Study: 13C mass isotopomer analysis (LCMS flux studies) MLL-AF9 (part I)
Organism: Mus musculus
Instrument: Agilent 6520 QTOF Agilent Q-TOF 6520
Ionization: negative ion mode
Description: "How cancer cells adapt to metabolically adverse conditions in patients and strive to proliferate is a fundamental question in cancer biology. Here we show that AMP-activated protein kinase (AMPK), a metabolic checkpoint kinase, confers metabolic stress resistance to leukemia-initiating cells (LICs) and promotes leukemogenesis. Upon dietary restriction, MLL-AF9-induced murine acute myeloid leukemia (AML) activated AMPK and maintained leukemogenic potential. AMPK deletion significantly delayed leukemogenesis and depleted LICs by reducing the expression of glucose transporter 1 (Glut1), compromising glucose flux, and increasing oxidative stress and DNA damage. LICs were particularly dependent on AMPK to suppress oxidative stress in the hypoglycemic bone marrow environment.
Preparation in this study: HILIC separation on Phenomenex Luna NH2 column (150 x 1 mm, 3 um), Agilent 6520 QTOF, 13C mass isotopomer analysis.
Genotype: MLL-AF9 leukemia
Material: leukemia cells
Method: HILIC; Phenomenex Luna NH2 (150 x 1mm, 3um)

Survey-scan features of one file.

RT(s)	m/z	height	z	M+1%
116	869.675	1.0e4	1	62
119	417.320	4.6e6	1	25
119	59.014	6.4e5	1	2
120	551.341	9.9e3	1	50
121	445.352	5.8e4	1	29
121	625.503	1.8e4	-	-
121	426.355	1.3e4	-	-
121	599.524	1.2e4	1	52
121	675.520	1.1e4	1	50
122	692.650	1.2e4	1	51
122	690.635	7.9e3	-	-
122	806.590	7.4e3	1	48
123	403.306	5.7e4	-	-
123	601.461	2.9e4	-	-
123	611.361	1.9e4	1	54
123	846.650	1.7e4	1	66
123	666.604	1.2e4	1	48
123	655.547	9.4e3	-	-
123	822.583	7.1e3	1	47
124	651.512	2.2e4	1	51
125	365.245	9.5e4	1	21
126	393.276	3.2e6	1	23
126	602.526	6.7e4	1	41
126	404.309	1.9e4	-	-
127	627.475	6.6e4	1	41
127	491.343	1.8e4	1	43
127	402.313	1.5e4	-	-
127	708.647	1.3e4	-	-
127	134.893	8.2e3	-	-
127	405.306	6.7e3	-	-
128	631.505	2.3e4	1	39
128	706.633	1.5e4	1	56
128	527.316	1.2e4	1	40
128	733.574	8.4e3	1	47
129	421.308	6.9e4	1	25
129	681.552	1.0e4	-	-
130	653.490	2.9e4	1	45
130	587.319	1.5e4	1	54
130	655.501	1.3e4	-	-
131	996.012	2.2e4	1	23
